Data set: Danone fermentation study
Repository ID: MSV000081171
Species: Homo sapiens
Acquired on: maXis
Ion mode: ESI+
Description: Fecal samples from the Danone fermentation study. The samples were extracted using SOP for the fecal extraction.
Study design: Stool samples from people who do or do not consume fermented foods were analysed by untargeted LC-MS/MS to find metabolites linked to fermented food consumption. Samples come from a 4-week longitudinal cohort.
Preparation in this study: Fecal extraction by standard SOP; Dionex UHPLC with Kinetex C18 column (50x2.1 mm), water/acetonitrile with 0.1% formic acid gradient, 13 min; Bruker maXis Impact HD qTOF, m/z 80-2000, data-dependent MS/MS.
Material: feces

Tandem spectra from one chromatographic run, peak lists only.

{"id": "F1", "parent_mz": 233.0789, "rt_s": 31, "peaks": [[82.067, 4], [97.031, 6], [101.049, 3], [114.069, 4], [119.002, 3], [122.009, 4], [124.047, 3], [126.058, 5], [128.996, 7], [129.090, 4], [137.035, 4], [139.069, 3], [140.016, 3], [151.859, 6], [152.021, 3], [154.022, 3], [157.093, 4], [159.049, 3], [171.094, 3], [184.100, 5], [185.096, 3], [186.094, 5], [186.147, 2], [188.036, 2], [204.017, 5], [216.110, 2], [218.069, 6], [219.067, 4], [231.139, 2], [233.080, 100]]}

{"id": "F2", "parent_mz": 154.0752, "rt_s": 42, "peaks": [[95.047, 11], [99.082, 5], [105.039, 13], [111.005, 9], [111.045, 7], [114.045, 10], [125.053, 16], [127.088, 9], [131.974, 6], [134.060, 7], [135.056, 7], [137.035, 9], [139.036, 10], [149.012, 5], [151.026, 7], [154.075, 100]]}

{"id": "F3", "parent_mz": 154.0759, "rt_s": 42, "peaks": [[95.051, 4], [105.042, 11], [106.978, 5], [109.067, 6], [114.046, 21], [123.987, 5], [125.052, 8], [127.976, 5], [128.043, 7], [129.993, 5], [133.024, 6], [134.054, 8], [135.097, 6], [137.068, 7], [149.066, 5], [151.028, 4], [154.076, 100]]}

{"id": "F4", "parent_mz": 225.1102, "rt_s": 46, "peaks": [[96.080, 5], [105.038, 7], [114.044, 6], [117.993, 8], [122.101, 7], [123.094, 7], [124.073, 5], [126.055, 14], [127.072, 4], [133.991, 5], [137.097, 4], [138.965, 4], [140.065, 7], [149.058, 4], [152.079, 7], [154.078, 7], [155.977, 4], [159.969, 4], [160.041, 5], [164.083, 6], [167.069, 5], [172.002, 7], [178.123, 4], [179.025, 4], [188.074, 6], [195.050, 4], [196.106, 5], [200.022, 5], [206.084, 4], [207.068, 4], [208.061, 8], [209.049, 6], [211.092, 4], [214.990, 5], [219.058, 6], [225.110, 100]]}

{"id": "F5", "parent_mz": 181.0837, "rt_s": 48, "peaks": [[84.960, 7], [94.067, 8], [116.053, 10], [116.962, 5], [123.082, 5], [135.076, 6], [145.072, 15], [150.851, 7], [156.978, 9], [157.976, 7], [159.972, 15], [166.046, 11], [169.071, 14], [173.067, 12], [181.082, 100]]}

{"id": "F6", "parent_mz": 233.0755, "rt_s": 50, "peaks": [[105.037, 100], [106.036, 27], [111.084, 22], [117.060, 38], [131.048, 21], [137.095, 22], [139.070, 31], [153.954, 20], [156.080, 21], [163.029, 24], [166.983, 26], [167.069, 40], [178.998, 20], [188.128, 21], [189.037, 18], [200.062, 43], [204.065, 26], [205.036, 37], [205.063, 33], [209.071, 78], [215.021, 70], [215.090, 22], [216.029, 23], [216.084, 29], [217.099, 20], [218.069, 33], [225.067, 28], [228.054, 39]]}

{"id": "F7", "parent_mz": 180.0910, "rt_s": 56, "peaks": [[76.014, 3], [85.061, 4], [89.936, 3], [102.957, 4], [107.087, 6], [118.047, 15], [124.048, 5], [125.095, 8], [127.001, 6], [143.114, 4], [144.059, 5], [144.108, 3], [151.067, 9], [153.077, 4], [153.140, 5], [154.061, 4], [156.010, 3], [156.082, 3], [157.052, 5], [162.078, 9], [171.086, 100], [172.092, 5], [177.045, 4], [180.091, 70]]}

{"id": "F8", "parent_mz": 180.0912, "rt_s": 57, "peaks": [[109.043, 3], [143.106, 11], [144.065, 7], [162.083, 6], [171.086, 100], [180.091, 85]]}

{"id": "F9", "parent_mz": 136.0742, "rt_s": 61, "peaks": [[90.066, 8], [91.054, 6], [99.955, 7], [107.052, 7], [118.051, 6], [136.073, 100]]}

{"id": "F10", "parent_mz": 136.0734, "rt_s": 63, "peaks": [[81.031, 4], [93.069, 12], [106.042, 7], [107.048, 8], [109.064, 6], [121.090, 5], [124.040, 8], [133.007, 5], [136.075, 100]]}

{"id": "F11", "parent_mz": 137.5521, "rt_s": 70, "peaks": [[93.068, 55], [97.064, 71], [126.030, 100], [126.044, 69], [135.052, 74]]}

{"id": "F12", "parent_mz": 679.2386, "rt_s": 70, "peaks": [[163.070, 3], [181.046, 4], [199.058, 5], [228.122, 3], [276.052, 3], [281.098, 4], [321.926, 3], [335.848, 4], [337.048, 4], [337.106, 63], [338.112, 21], [339.078, 4], [345.013, 4], [365.138, 100], [365.995, 3], [366.140, 22], [387.967, 5], [397.108, 3], [417.159, 4], [435.530, 4], [436.967, 3], [437.892, 4], [448.055, 4], [449.532, 4], [450.025, 4], [450.544, 4], [492.081, 4], [505.069, 3], [507.530, 4], [525.617, 3], [540.658, 4], [563.442, 5], [576.087, 4]]}

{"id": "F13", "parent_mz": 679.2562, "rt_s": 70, "peaks": [[151.073, 4], [246.894, 4], [308.669, 4], [335.175, 4], [337.105, 80], [338.111, 7], [361.132, 3], [365.136, 100], [366.142, 20], [403.976, 4], [419.184, 4], [419.909, 3], [483.523, 3], [487.557, 4], [491.598, 4], [493.364, 3], [544.424, 4]]}

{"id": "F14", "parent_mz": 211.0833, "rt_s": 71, "peaks": [[96.049, 6], [105.034, 58], [135.079, 7], [140.072, 5], [143.023, 6], [143.978, 8], [148.978, 5], [149.061, 100], [150.063, 10], [154.057, 5], [156.059, 8], [165.023, 6], [186.908, 8], [194.028, 8], [197.021, 8], [211.083, 37]]}

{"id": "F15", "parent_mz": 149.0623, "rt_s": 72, "peaks": [[96.079, 1], [105.033, 21], [108.032, 1], [113.957, 1], [115.966, 2], [117.039, 2], [125.038, 2], [130.003, 2], [131.059, 2], [149.060, 100]]}

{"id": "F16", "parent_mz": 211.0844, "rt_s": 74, "peaks": [[84.960, 3], [85.060, 4], [88.969, 4], [105.033, 15], [106.944, 5], [127.073, 6], [149.059, 100], [150.064, 15], [151.074, 6], [154.068, 6], [155.056, 3], [161.053, 5], [163.019, 3], [169.080, 4], [182.119, 5], [183.067, 3], [189.034, 8], [196.065, 6], [198.053, 4], [209.037, 3], [211.084, 38]]}

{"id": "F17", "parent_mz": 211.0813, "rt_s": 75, "peaks": [[105.032, 18], [107.088, 4], [110.068, 5], [127.043, 5], [140.034, 4], [143.022, 6], [145.018, 7], [149.059, 100], [150.056, 5], [154.053, 4], [163.074, 9], [181.047, 4], [181.958, 5], [182.081, 4], [188.921, 3], [196.064, 5], [200.998, 4], [201.038, 4]]}

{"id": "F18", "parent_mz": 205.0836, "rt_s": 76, "peaks": [[105.034, 7], [116.942, 6], [118.044, 10], [132.086, 10], [146.981, 7], [147.044, 8], [184.026, 11], [185.082, 11], [186.113, 10], [198.059, 11], [201.042, 6], [205.082, 100]]}

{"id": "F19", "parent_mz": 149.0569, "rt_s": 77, "peaks": [[95.051, 3], [105.032, 11], [116.061, 2], [120.079, 2], [132.001, 1], [140.956, 1], [149.060, 100]]}

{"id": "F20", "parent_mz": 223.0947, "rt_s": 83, "peaks": [[86.096, 5], [105.032, 6], [125.062, 7], [125.096, 6], [133.078, 5], [148.048, 8], [156.996, 5], [157.840, 4], [159.968, 5], [164.076, 5], [175.006, 7], [181.921, 6], [187.060, 6], [193.070, 7], [195.045, 5], [195.144, 7], [196.033, 6], [199.995, 8], [200.038, 8], [200.098, 6], [204.928, 5], [206.084, 7], [213.077, 8], [223.094, 100]]}

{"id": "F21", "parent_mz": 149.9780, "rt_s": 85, "peaks": [[86.005, 10], [105.034, 84], [106.047, 7], [107.018, 10], [110.029, 13], [123.045, 10], [132.014, 14], [138.068, 8], [139.049, 11], [144.043, 9], [149.979, 100]]}

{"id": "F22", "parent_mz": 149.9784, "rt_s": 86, "peaks": [[79.056, 4], [93.073, 5], [99.005, 5], [105.035, 51], [123.084, 5], [126.047, 6], [126.997, 5], [130.049, 5], [132.009, 5], [135.105, 6], [147.051, 8], [149.977, 100]]}

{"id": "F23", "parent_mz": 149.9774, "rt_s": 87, "peaks": [[100.941, 5], [105.034, 80], [106.038, 5], [107.051, 4], [115.015, 6], [119.046, 6], [120.046, 7], [120.986, 6], [122.041, 8], [123.048, 5], [132.002, 12], [139.057, 8], [148.076, 5], [149.979, 100]]}

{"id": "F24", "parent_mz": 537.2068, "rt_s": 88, "peaks": [[184.078, 4], [184.979, 4], [187.041, 3], [199.024, 3], [219.040, 4], [223.097, 15], [225.111, 12], [226.111, 4], [230.121, 3], [309.089, 4], [320.701, 5], [326.034, 7], [326.674, 3], [337.103, 100], [338.109, 22], [341.946, 4], [365.091, 3], [365.136, 5], [385.020, 5], [410.053, 4], [439.039, 3], [447.743, 3], [460.530, 4], [500.217, 5]]}

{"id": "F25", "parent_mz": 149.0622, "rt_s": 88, "peaks": [[105.034, 17], [106.040, 4], [112.018, 2], [117.038, 3], [120.949, 2], [126.035, 1], [130.010, 2], [134.099, 2], [134.901, 3], [134.994, 2], [146.028, 3], [147.048, 1], [149.060, 100]]}

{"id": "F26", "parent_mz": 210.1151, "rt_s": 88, "peaks": [[105.034, 30], [113.967, 6], [123.042, 6], [123.124, 11], [133.061, 5], [140.026, 5], [142.073, 6], [147.082, 6], [149.060, 100], [149.982, 4], [151.110, 4], [159.819, 5], [170.074, 7], [186.959, 9], [187.047, 6], [191.112, 6], [193.100, 7], [198.991, 6], [200.087, 7], [204.074, 6], [210.114, 76]]}

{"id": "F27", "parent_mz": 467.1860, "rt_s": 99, "peaks": [[119.051, 5], [121.063, 5], [149.056, 6], [190.970, 8], [191.059, 5], [202.984, 6], [214.082, 6], [223.096, 6], [225.003, 9], [225.108, 10], [227.103, 12], [233.079, 5], [234.084, 6], [235.097, 6], [241.016, 8], [244.879, 6], [265.100, 16], [265.148, 8], [269.140, 9], [269.168, 7], [274.958, 5], [285.069, 9], [311.048, 6], [315.016, 13], [331.115, 5], [332.062, 11], [339.091, 8], [347.035, 6], [358.766, 10], [377.059, 7], [409.063, 6], [409.115, 6], [425.116, 6], [429.936, 8], [448.275, 11], [467.189, 100]]}

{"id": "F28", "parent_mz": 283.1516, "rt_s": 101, "peaks": [[117.030, 10], [123.036, 6], [161.068, 11], [163.076, 10], [169.050, 8], [170.050, 7], [178.064, 6], [191.026, 8], [199.030, 8], [203.066, 9], [205.087, 9], [206.094, 6], [207.065, 8], [210.064, 5], [210.922, 9], [215.045, 8], [222.079, 6], [223.132, 9], [226.965, 6], [241.039, 6], [251.090, 8], [254.896, 8], [257.073, 6], [259.055, 7], [260.160, 8], [264.979, 8], [265.128, 6], [266.107, 9], [267.049, 6], [269.025, 6], [269.103, 6], [283.148, 100]]}

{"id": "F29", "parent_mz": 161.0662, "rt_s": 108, "peaks": [[115.970, 8], [126.046, 9], [132.046, 6], [133.065, 7], [139.047, 28], [143.068, 10], [148.056, 10], [149.059, 8], [161.066, 100]]}

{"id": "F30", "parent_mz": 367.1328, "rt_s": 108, "peaks": [[100.060, 5], [147.034, 4], [164.076, 4], [170.080, 3], [181.033, 3], [183.102, 3], [187.136, 4], [191.995, 4], [212.047, 3], [225.077, 4], [234.989, 4], [243.103, 3], [251.074, 10], [274.082, 4], [275.099, 4], [277.090, 7], [280.954, 5], [285.051, 4], [291.104, 6], [313.255, 4], [321.072, 3], [321.119, 22], [322.117, 7], [337.209, 3], [347.077, 4], [365.038, 5], [365.137, 100]]}

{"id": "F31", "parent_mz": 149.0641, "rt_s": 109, "peaks": [[79.024, 2], [79.055, 2], [98.999, 2], [105.033, 25], [122.026, 3], [123.015, 2], [127.975, 1], [149.061, 100]]}

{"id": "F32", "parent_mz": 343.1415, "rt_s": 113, "peaks": [[105.034, 79], [106.039, 9], [136.060, 6], [139.024, 3], [153.055, 4], [162.865, 5], [163.076, 100], [164.081, 8], [164.107, 3], [170.056, 6], [181.085, 4], [184.064, 4], [185.084, 20], [193.049, 3], [199.046, 4], [206.133, 4], [211.108, 3], [219.052, 4], [227.151, 4], [235.052, 5], [259.051, 4], [279.065, 3], [285.028, 3], [295.051, 6], [295.198, 4], [302.048, 4], [314.851, 3], [323.112, 4], [325.078, 8], [341.127, 4]]}

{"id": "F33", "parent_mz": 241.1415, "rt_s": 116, "peaks": [[84.962, 6], [98.976, 7], [124.059, 6], [145.069, 7], [150.027, 8], [152.041, 6], [154.128, 8], [161.048, 5], [163.019, 5], [163.073, 5], [164.073, 5], [169.032, 4], [170.967, 5], [175.991, 5], [181.052, 38], [182.056, 6], [183.102, 6], [184.130, 6], [197.129, 7], [199.102, 5], [206.138, 5], [211.945, 6], [216.982, 7], [219.018, 8], [219.052, 8], [222.118, 8], [239.091, 7], [241.140, 100]]}

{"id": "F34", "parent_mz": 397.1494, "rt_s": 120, "peaks": [[133.075, 7], [141.991, 7], [167.067, 7], [175.958, 7], [185.061, 8], [196.997, 7], [197.022, 12], [197.094, 9], [199.052, 6], [209.021, 5], [209.057, 12], [209.081, 58], [210.091, 6], [211.095, 10], [220.087, 6], [225.113, 6], [226.008, 6], [239.139, 6], [243.057, 6], [248.998, 11], [256.099, 8], [287.175, 6], [288.118, 8], [290.111, 8], [295.097, 5], [307.150, 7], [329.943, 6], [337.105, 11], [350.096, 5], [350.127, 5], [358.118, 7], [368.119, 5], [377.178, 5], [389.091, 6], [395.209, 11], [397.150, 100]]}

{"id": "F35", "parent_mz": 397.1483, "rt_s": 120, "peaks": [[77.038, 4], [83.088, 6], [106.036, 6], [139.080, 5], [139.998, 6], [162.009, 5], [182.078, 5], [184.044, 5], [199.107, 6], [205.087, 5], [209.081, 45], [210.984, 5], [213.129, 5], [215.024, 4], [219.069, 6], [230.064, 6], [234.085, 5], [235.098, 6], [241.043, 4], [244.099, 4], [251.055, 6], [256.086, 4], [277.039, 4], [287.089, 6], [295.133, 4], [302.103, 5], [323.094, 4], [324.046, 4], [342.153, 5], [354.164, 6], [359.126, 6], [367.197, 3], [372.974, 4], [397.147, 100]]}

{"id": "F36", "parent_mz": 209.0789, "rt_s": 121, "peaks": [[92.923, 8], [105.035, 23], [107.083, 5], [123.085, 4], [133.026, 6], [136.058, 5], [148.052, 3], [148.974, 5], [149.059, 13], [152.060, 5], [167.078, 6], [178.064, 7], [190.114, 3], [194.063, 9], [203.083, 4], [207.136, 5], [209.080, 100]]}

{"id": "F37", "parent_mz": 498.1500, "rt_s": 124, "peaks": [[115.038, 14], [125.059, 9], [133.050, 20], [150.076, 5], [153.056, 6], [154.063, 12], [167.074, 10], [170.058, 17], [177.055, 6], [185.081, 100], [195.065, 7], [207.067, 5], [209.081, 12], [215.050, 6], [227.093, 17], [235.096, 7], [243.108, 5], [251.126, 8], [253.053, 6], [253.134, 5], [267.118, 8], [281.099, 22], [283.118, 5], [298.032, 5], [299.097, 6], [315.074, 7], [317.119, 9], [333.035, 5], [337.112, 5], [347.134, 15], [365.137, 5], [403.085, 5], [432.135, 8], [486.135, 9], [487.118, 6], [498.155, 56]]}

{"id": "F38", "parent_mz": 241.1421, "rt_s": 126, "peaks": [[83.050, 5], [83.088, 10], [97.031, 10], [99.039, 11], [99.083, 10], [106.041, 13], [113.062, 7], [115.079, 12], [123.079, 11], [134.109, 8], [137.103, 11], [141.091, 6], [148.077, 7], [149.058, 8], [159.109, 7], [164.086, 9], [165.025, 8], [171.079, 9], [197.059, 6], [199.080, 7], [211.042, 9], [212.077, 9], [220.065, 11], [222.082, 6], [222.126, 15], [223.080, 6], [223.104, 6], [225.157, 5], [228.085, 9], [241.140, 100]]}

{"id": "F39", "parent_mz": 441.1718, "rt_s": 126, "peaks": [[113.035, 7], [137.045, 6], [163.023, 6], [164.075, 8], [172.061, 6], [181.094, 6], [189.055, 6], [197.011, 6], [204.073, 6], [205.085, 10], [215.021, 6], [223.081, 7], [233.053, 9], [233.079, 5], [241.104, 7], [242.143, 11], [243.097, 10], [250.030, 6], [260.119, 6], [268.008, 11], [281.082, 8], [286.102, 7], [287.097, 7], [306.148, 6], [308.137, 7], [316.118, 8], [330.098, 6], [334.099, 6], [337.119, 19], [371.063, 8], [375.074, 6], [381.068, 6], [385.871, 7], [427.151, 7], [433.660, 8], [441.177, 100]]}

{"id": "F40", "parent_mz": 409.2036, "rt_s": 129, "peaks": [[86.100, 4], [121.081, 4], [123.083, 3], [126.109, 3], [137.026, 3], [155.041, 3], [167.106, 4], [190.064, 4], [201.031, 5], [206.021, 5], [213.120, 4], [221.075, 3], [235.073, 4], [247.069, 3], [252.119, 4], [265.056, 4], [267.131, 6], [278.165, 6], [279.097, 4], [293.113, 3], [310.144, 5], [312.090, 4], [313.015, 3], [313.123, 3], [321.025, 3], [332.134, 3], [333.082, 4], [339.091, 4], [341.807, 3], [367.110, 4], [391.193, 28], [392.203, 6], [393.160, 5], [407.134, 3], [407.190, 7], [409.206, 100]]}
